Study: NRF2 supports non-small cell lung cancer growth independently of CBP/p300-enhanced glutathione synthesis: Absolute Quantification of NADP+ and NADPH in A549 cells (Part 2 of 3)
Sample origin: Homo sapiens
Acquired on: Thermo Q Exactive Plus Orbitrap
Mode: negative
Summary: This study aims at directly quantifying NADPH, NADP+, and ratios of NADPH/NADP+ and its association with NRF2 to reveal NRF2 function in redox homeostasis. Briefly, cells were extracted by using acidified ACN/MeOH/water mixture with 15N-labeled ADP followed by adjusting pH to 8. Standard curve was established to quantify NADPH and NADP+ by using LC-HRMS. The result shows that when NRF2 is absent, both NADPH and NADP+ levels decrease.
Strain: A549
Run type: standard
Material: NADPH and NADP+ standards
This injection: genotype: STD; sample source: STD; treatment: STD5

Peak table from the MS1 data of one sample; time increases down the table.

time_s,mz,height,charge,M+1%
591,155.002,3.8e5,-,-
591,141.023,2.6e5,-,-
591,143.021,3.0e5,-,-
591,117.020,6.2e4,-,-
591,332.982,4.6e4,-,-
591,217.030,2.7e4,-,-
592,156.944,9.7e5,-,-
592,141.012,3.2e5,-,-
592,172.951,7.5e4,-,-
592,73.030,4.2e5,-,-
592,154.942,9.3e4,-,-
592,155.947,1.5e6,-,-
592,94.981,1.0e6,-,-
592,175.043,9.7e5,-,-
593,132.982,4.5e5,-,-
593,201.123,2.8e4,-,-
593,96.978,3.5e4,-,-
594,155.947,1.6e6,-,-
594,156.944,1.1e6,-,-
594,94.981,1.0e6,-,-
595,76.970,2.9e5,-,-
596,175.043,9.5e5,-,-
596,73.030,4.2e5,-,-
596,216.979,2.8e4,-,-
597,155.947,1.6e6,-,-
597,94.981,1.1e6,-,-
598,141.012,3.0e5,-,-
598,143.021,3.1e5,-,-
599,172.966,5.5e4,-,-
599,73.030,4.0e5,-,-
600,155.947,1.5e6,-,-
600,156.944,1.1e6,-,-
600,132.982,4.5e5,-,-
600,141.013,3.0e5,-,-
600,76.970,2.9e5,-,-
600,154.941,1.3e5,-,-
600,173.962,3.1e4,-,-
601,73.030,4.0e5,-,-
602,141.023,2.5e5,-,-
602,141.029,3.8e4,-,-
602,61.988,1.0e6,-,-
602,216.983,4.0e4,-,-
602,299.013,2.7e4,-,-
603,141.012,2.9e5,-,-
603,132.982,4.5e5,-,-
603,73.030,4.1e5,-,-
603,141.012,3.3e5,-,-
605,76.970,2.9e5,-,-
606,94.981,1.1e6,-,-
606,73.030,4.3e5,-,-
606,143.021,3.1e5,-,-
606,76.970,3.1e5,-,-
606,83.025,2.2e5,-,-
606,172.966,6.2e4,-,-
606,96.978,3.4e4,-,-
607,132.982,4.6e5,-,-
607,89.025,1.7e5,-,-
607,119.017,2.9e4,-,-
608,172.965,6.5e4,-,-
608,120.022,3.1e4,-,-
609,60.020,4.2e4,-,-
610,76.970,3.1e5,-,-
610,141.001,3.5e4,-,-
611,73.030,4.1e5,-,-
612,156.944,1.0e6,-,-
612,94.981,1.0e6,-,-
613,76.970,3.2e5,-,-
613,141.030,3.7e4,-,-
613,217.026,3.0e4,-,-
613,94.981,1.1e6,-,-
614,155.947,1.4e6,-,-
614,94.981,1.1e6,-,-
614,61.988,1.0e6,-,-
614,73.030,4.2e5,-,-
614,99.007,2.3e5,-,-
615,156.944,9.8e5,-,-
615,132.982,4.5e5,-,-
615,154.942,1.1e5,-,-
616,99.007,2.4e5,-,-
617,73.030,4.2e5,-,-
617,216.983,4.7e4,-,-
617,94.981,1.0e6,-,-
617,76.970,3.1e5,-,-
617,143.021,2.9e5,-,-
617,202.029,2.9e4,-,-
617,132.982,4.8e5,-,-
618,156.944,9.5e5,-,-
618,155.002,3.6e5,-,-
619,94.981,1.1e6,-,-
619,61.988,1.0e6,-,-
619,216.980,3.1e4,-,-
619,155.947,1.5e6,-,-
619,141.012,3.2e5,-,-
619,172.952,6.8e4,-,-
620,73.030,3.9e5,-,-
621,172.950,6.8e4,-,-
621,155.947,1.6e6,-,-
621,156.944,1.0e6,-,-
621,175.043,9.8e5,-,-
621,141.000,4.2e4,-,-
621,216.969,3.2e4,-,-
623,172.965,6.2e4,-,-
623,217.026,3.0e4,-,-
624,94.981,1.1e6,-,-
624,216.972,3.6e4,-,-
624,217.040,2.9e4,-,-
624,132.982,4.8e5,1,2
624,155.002,3.7e5,-,-
624,76.970,3.2e5,-,-
624,141.012,3.1e5,-,-
624,216.986,6.7e4,-,-
625,154.942,1.2e5,-,-
625,156.944,9.6e5,-,-
626,94.981,1.1e6,-,-
626,73.030,4.3e5,-,-
626,141.028,4.3e4,-,-
627,76.970,3.0e5,-,-
627,172.951,6.3e4,-,-
627,217.026,3.3e4,-,-
628,155.947,1.4e6,-,-
628,99.007,2.0e5,1,5
629,76.970,3.1e5,-,-
629,155.947,1.4e6,-,-
629,172.966,6.6e4,-,-
631,155.947,1.4e6,-,-
631,61.988,9.6e5,-,-
631,156.944,9.6e5,-,-
631,142.020,1.5e6,-,-
631,94.981,1.1e6,-,-
631,132.982,4.4e5,-,-
631,76.970,3.0e5,-,-
631,96.978,2.8e4,-,-
632,172.950,5.7e4,-,-
632,61.988,9.8e5,-,-
633,141.012,3.1e5,-,-
633,141.012,3.3e5,-,-
633,132.982,4.4e5,-,-
634,142.020,1.5e6,-,-
634,217.026,3.5e4,-,-
635,155.947,1.4e6,-,-
635,94.981,1.1e6,-,-
635,156.944,9.2e5,-,-
635,216.978,3.1e4,-,-
636,73.030,3.9e5,-,-
637,99.007,2.2e5,-,-
637,243.033,4.4e4,-,-
637,155.947,1.5e6,-,-
637,141.033,2.9e4,-,-
638,141.005,4.4e4,-,-
638,216.979,3.8e4,-,-
638,94.981,1.0e6,-,-
638,175.043,9.4e5,-,-
638,156.944,9.3e5,-,-
638,172.966,6.3e4,-,-
639,132.982,4.4e5,1,3
639,143.021,3.1e5,-,-
639,172.950,7.1e4,-,-
639,414.876,3.0e4,-,-
640,94.981,1.0e6,-,-
640,73.030,4.1e5,-,-
640,76.970,3.3e5,-,-
640,216.978,3.2e4,-,-
641,175.043,9.7e5,-,-
641,173.961,3.3e4,-,-
641,172.966,6.7e4,-,-
642,73.030,3.9e5,-,-
642,141.012,2.8e5,-,-
642,99.007,1.9e5,-,-
643,156.944,9.7e5,-,-
643,132.982,4.7e5,-,-
643,217.036,2.8e4,-,-
643,172.951,7.1e4,-,-
644,73.030,4.3e5,-,-
645,141.012,3.1e5,-,-
645,154.942,1.2e5,-,-
645,376.045,3.5e4,-,-
646,73.030,3.8e5,-,-
647,202.029,4.2e4,-,-
647,216.982,4.0e4,-,-
648,155.947,1.5e6,-,-
648,156.944,9.7e5,-,-
648,73.030,4.4e5,-,-
648,132.982,4.4e5,-,-
648,76.970,3.0e5,-,-
649,94.981,1.2e6,-,-
649,99.007,2.2e5,-,-
649,141.028,4.9e4,-,-
649,264.946,3.6e4,-,-
649,216.983,4.4e4,-,-
650,155.947,1.5e6,-,-
650,73.030,4.3e5,-,-
650,132.982,4.3e5,-,-
650,155.002,4.0e5,-,-
650,143.021,3.2e5,-,-
651,61.988,9.3e5,-,-
651,154.941,1.1e5,-,-
651,141.001,3.2e4,-,-
651,141.032,2.9e4,-,-
652,156.944,9.3e5,-,-
652,73.030,4.1e5,-,-
